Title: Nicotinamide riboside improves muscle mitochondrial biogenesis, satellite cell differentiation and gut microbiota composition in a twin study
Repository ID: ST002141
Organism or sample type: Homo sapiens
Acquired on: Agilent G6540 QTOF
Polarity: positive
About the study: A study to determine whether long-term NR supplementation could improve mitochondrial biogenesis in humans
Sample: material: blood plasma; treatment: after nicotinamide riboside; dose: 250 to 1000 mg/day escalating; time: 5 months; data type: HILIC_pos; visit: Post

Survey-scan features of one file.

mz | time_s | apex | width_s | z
998.486 | 36 | 7.0e2 | 7 | -
1246.635 | 36 | 7.0e2 | 2 | -
867.424 | 36 | 6.9e2 | 5 | -
538.536 | 36 | 6.8e2 | 6 | -
902.457 | 36 | 6.7e2 | 3 | -
934.473 | 36 | 6.6e2 | 4 | -
109.076 | 36 | 6.0e2 | 4 | -
140.107 | 37 | 1.6e3 | 4 | -
316.321 | 37 | 7.1e2 | 6 | -
122.054 | 37 | 7.0e2 | 6 | -
948.474 | 37 | 6.2e2 | 5 | -
234.222 | 37 | 5.9e2 | 8 | -
365.345 | 37 | 5.7e2 | 4 | -
1128.555 | 37 | 4.7e2 | 5 | -
137.071 | 37 | 1.5e3 | 3 | -
182.153 | 37 | 8.2e2 | 4 | -
172.097 | 37 | 7.3e2 | 6 | -
997.492 | 37 | 5.5e2 | 4 | -
366.373 | 37 | 5.4e2 | 4 | -
223.217 | 37 | 4.8e2 | 5 | -
707.491 | 38 | 2.1e3 | 4 | 1
213.158 | 38 | 2.1e3 | 3 | -
105.954 | 38 | 1.7e3 | 5 | -
154.087 | 38 | 1.3e3 | 3 | -
647.232 | 38 | 1.2e3 | 4 | 1
156.102 | 38 | 1.9e3 | 2 | -
172.134 | 38 | 1.1e3 | 7 | -
257.222 | 38 | 7.2e2 | 3 | -
381.341 | 38 | 6.9e2 | 4 | -
649.250 | 38 | 6.2e2 | 5 | -
213.197 | 38 | 5.7e2 | 7 | -
902.699 | 39 | 1.4e3 | 2 | 1
178.159 | 39 | 1.4e3 | 4 | -
900.682 | 39 | 1.4e3 | 2 | -
237.233 | 39 | 1.1e3 | 2 | -
226.217 | 39 | 1.0e3 | 2 | -
285.296 | 39 | 9.8e2 | 10 | -
280.247 | 40 | 5.0e2 | 2 | -
993.000 | 40 | 4.9e2 | 4 | -
166.063 | 42 | 1.3e3 | 3 | -
